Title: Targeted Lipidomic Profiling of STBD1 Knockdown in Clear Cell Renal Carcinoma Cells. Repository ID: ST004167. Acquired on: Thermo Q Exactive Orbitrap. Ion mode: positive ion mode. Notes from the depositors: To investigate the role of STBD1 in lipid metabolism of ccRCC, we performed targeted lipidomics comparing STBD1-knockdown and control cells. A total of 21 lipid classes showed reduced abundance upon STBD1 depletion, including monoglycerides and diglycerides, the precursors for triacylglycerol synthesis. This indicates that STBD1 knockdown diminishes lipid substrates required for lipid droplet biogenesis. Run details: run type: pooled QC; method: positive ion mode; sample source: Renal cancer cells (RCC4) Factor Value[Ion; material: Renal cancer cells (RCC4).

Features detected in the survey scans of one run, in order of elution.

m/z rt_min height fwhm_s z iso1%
816.6500 13.58 7.6e4 12 1 52
648.6307 13.58 7.3e4 7 - -
600.6091 13.58 6.1e4 7 - -
786.6391 13.61 9.1e4 12 1 62
605.5489 13.70 5.9e5 8 1 41
536.5774 13.70 3.8e5 7 1 34
846.2940 13.70 1.8e5 7 1 69
920.2761 13.70 1.6e5 7 1 76
1444.4039 13.70 1.1e5 7 - -
800.6618 13.70 7.8e4 7 1 60
805.6175 13.70 7.2e4 7 1 66
424.8971 13.70 5.9e4 90 - -
935.6813 13.70 5.4e4 23 - -
948.2884 13.70 4.9e4 5 - -
856.7167 13.70 4.5e4 21 1 76
715.5465 13.72 8.0e5 8 1 49
642.6038 13.72 7.5e5 6 1 41
663.5329 13.72 7.4e5 8 1 39
341.3052 13.72 4.7e5 8 1 31
705.5179 13.72 3.1e5 8 1 45
226.9514 13.72 2.8e5 145 - -
1230.1197 13.72 2.6e5 6 1 84
783.5355 13.72 1.7e5 6 1 43
709.5298 13.72 1.3e5 8 1 43
830.6997 13.72 1.3e5 21 1 49
695.6814 13.72 1.3e5 8 1 53
916.7094 13.72 1.2e5 8 1 61
777.5178 13.72 1.2e5 8 1 45
668.6194 13.72 8.1e4 5 - -
732.5351 13.72 7.2e4 6 - -
804.6848 13.72 7.2e4 16 1 54
420.8855 13.72 6.3e4 28 - -
930.7254 13.72 6.1e4 15 1 65
773.5072 13.72 5.4e4 8 - -
767.5167 13.72 5.2e4 8 - -
738.5460 13.72 5.1e4 8 - -
646.5601 13.72 4.8e4 6 - -
576.4180 13.72 4.5e4 10 - -
909.4799 13.72 4.1e4 8 - -
665.4601 13.72 4.1e4 10 - -
395.9072 13.75 4.0e5 106 2 25
673.5747 13.75 4.0e5 10 1 44
288.9220 13.75 2.1e5 128 - -
788.6529 13.75 1.1e5 10 1 44
352.8979 13.75 7.1e4 38 - -
845.5057 13.75 6.5e4 8 - -
1298.1453 13.75 4.4e4 7 1 118
265.2163 13.75 3.8e4 36 - -
699.5905 13.78 2.5e5 8 1 47
900.7334 13.78 7.7e4 22 - -
1256.1374 13.78 4.6e4 5 - -
473.2656 13.78 4.4e4 31 - -
694.6345 13.78 3.7e4 8 - -
631.5643 13.80 1.4e5 10 1 39
845.8812 13.83 2.3e5 8 1 63
964.9019 13.83 1.9e5 7 1 60
686.6433 13.83 1.0e5 7 - -
664.6613 13.83 8.5e4 7 - -
949.6957 13.83 5.2e4 8 - -
689.5495 13.83 3.6e4 11 - -
847.6990 13.86 8.2e4 18 - -
898.7269 13.89 4.7e5 23 1 50
660.6270 13.89 2.8e5 6 - -
850.7112 13.89 1.8e5 5 1 40
811.7861 13.89 1.2e5 121 1 78
894.6924 13.89 8.1e4 18 - -
638.6447 13.91 2.4e5 6 1 46
720.6874 13.91 1.3e5 8 - -
223.1689 13.91 1.1e5 11 - -
920.7092 13.91 9.0e4 18 - -
267.1953 13.91 9.0e4 21 - -
341.2320 13.91 6.9e4 10 - -
577.5191 13.91 6.8e4 18 - -
293.2108 13.91 6.4e4 21 - -
314.2769 13.91 3.5e4 18 - -
979.2809 13.94 8.3e5 6 - -
981.1743 13.94 6.5e5 6 1 83
981.3845 13.94 6.3e5 6 1 90
965.2518 13.94 4.3e5 6 1 90
981.3632 13.94 4.1e5 6 1 97
994.2934 13.94 4.1e5 6 1 54
981.1951 13.94 3.6e5 6 1 96
245.3152 13.94 2.5e5 6 - -
981.4142 13.94 2.1e5 6 - -
963.2516 13.94 2.1e5 6 1 67
750.5588 13.94 2.1e5 13 1 62
503.1077 13.94 2.0e5 6 - -
245.5650 13.94 1.5e5 8 - -
429.0889 13.94 1.5e5 6 - -
977.3183 13.94 1.5e5 6 - -
760.6790 13.94 1.4e5 8 - -
355.0695 13.94 1.3e5 6 - -
245.0659 13.94 1.2e5 8 - -
608.6343 13.94 1.2e5 6 - -
502.3162 13.94 1.0e5 10 - -
978.2999 13.94 9.8e4 6 - -
454.2324 13.94 9.8e4 147 - -
766.5804 13.94 9.7e4 10 - -
244.9446 13.94 9.5e4 6 - -
245.4407 13.94 9.4e4 6 - -
362.9263 13.94 9.2e4 24 - -
283.1748 13.94 8.9e4 10 - -
600.4682 13.94 7.7e4 11 - -
658.5103 13.94 6.9e4 13 - -
218.9196 13.94 6.7e4 10 - -
536.1649 13.94 6.3e4 14 - -
227.1276 13.94 6.2e4 23 - -
328.2561 13.94 6.1e4 14 - -
245.6945 13.94 6.0e4 6 - -
676.6607 13.96 5.8e5 6 1 43
872.7109 13.96 5.0e5 22 1 56
658.6499 13.96 3.8e5 8 - -
439.2133 13.96 3.2e5 149 - -
659.6532 13.96 2.7e5 6 1 25
856.6784 13.96 2.3e5 10 1 37
846.6957 13.96 1.9e5 18 - -
339.2891 13.96 1.1e5 8 - -
244.9390 13.96 1.1e5 6 - -
245.1898 13.96 9.8e4 8 - -
244.8176 13.96 8.8e4 6 - -
924.7396 13.96 8.7e4 11 - -
220.9343 13.96 7.5e4 23 - -
241.1797 13.96 6.8e4 117 - -
410.8562 13.96 6.5e4 11 - -
483.4089 13.96 6.1e4 13 - -
570.5477 13.96 6.0e4 27 - -
474.2858 13.96 5.8e4 13 - -
265.1798 13.96 5.7e4 18 - -
554.5874 13.96 5.6e4 18 - -
269.1745 13.96 5.4e4 14 - -
330.2636 13.96 5.2e4 11 - -
279.0931 13.96 4.6e4 14 - -
264.1955 13.96 4.2e4 14 - -
276.1959 13.96 4.1e4 14 - -
314.2685 13.99 7.4e4 16 - -
215.1275 13.99 5.6e4 13 - -
228.1956 13.99 5.1e4 19 - -
840.7293 14.02 4.7e5 8 1 54
822.7184 14.02 2.4e5 5 1 56
949.6961 14.02 1.0e5 11 1 51
935.6799 14.02 5.8e4 5 1 87
603.5350 14.02 5.5e4 10 1 59
792.8139 14.02 4.4e4 32 - -
751.7654 14.05 7.5e5 6 1 51
688.6007 14.05 6.4e5 8 1 47
737.7496 14.05 5.8e5 6 1 44
694.6822 14.05 5.3e5 6 1 57
852.6459 14.05 4.0e5 8 1 53
874.6269 14.05 2.8e5 8 1 53
740.6148 14.05 2.2e5 6 - -
708.6977 14.05 2.0e5 7 1 52
656.6317 14.05 1.7e5 14 1 55
723.7341 14.05 1.6e5 6 - -
730.5851 14.05 1.5e5 8 - -
614.6239 14.05 1.4e5 6 - -
264.2680 14.05 1.1e5 6 - -
942.6163 14.05 7.4e4 10 1 53
689.6446 14.05 6.6e4 8 1 60
732.5841 14.05 5.3e4 6 - -
578.5227 14.05 4.3e4 6 - -
944.7408 14.05 4.1e4 12 1 78
233.1532 14.05 3.7e4 5 - -
800.6894 14.07 4.0e4 15 - -
473.2654 14.07 4.0e4 30 - -
702.6376 14.10 5.4e4 6 - -
734.6638 14.10 4.5e4 6 - -
690.5818 14.13 1.3e5 8 - -
819.6335 14.15 1.1e5 8 1 52
814.6783 14.15 6.7e4 8 1 55
695.5386 14.15 5.2e4 8 - -
801.6601 14.30 6.2e4 10 1 56
700.6592 14.32 2.4e5 7 1 49
678.6775 14.32 2.1e5 7 1 46
845.6494 14.32 3.6e4 12 1 45
960.7855 14.35 3.2e5 8 1 63
864.7276 14.35 2.6e5 7 1 51
719.7758 14.35 1.7e5 7 1 56
686.6429 14.35 1.5e5 7 1 45
842.7454 14.35 1.4e5 7 1 55
938.8036 14.35 8.5e4 7 1 66
612.6450 14.38 8.2e5 7 1 47
690.6170 14.38 1.4e5 8 1 40
994.2951 14.38 1.3e5 7 1 94
817.6108 14.38 1.1e5 7 1 62
593.6716 14.38 5.6e4 8 1 38
634.6506 14.38 5.3e4 8 - -
1022.3081 14.38 5.0e4 7 - -
1021.3067 14.38 4.8e4 7 - -
812.6560 14.38 4.6e4 7 - -
795.6305 14.38 4.6e4 7 - -
986.8008 14.41 2.9e5 7 1 72
964.8199 14.41 9.0e4 7 1 64
982.7845 14.41 4.9e4 10 1 73
920.3134 14.43 9.7e4 7 1 81
744.6850 14.43 8.6e4 8 1 60
704.6926 14.43 6.6e4 8 1 49
718.6691 14.46 7.1e4 8 - -
686.6428 14.52 5.4e5 8 1 46
664.6610 14.52 2.1e5 7 1 53
564.6089 14.52 4.7e4 7 - -
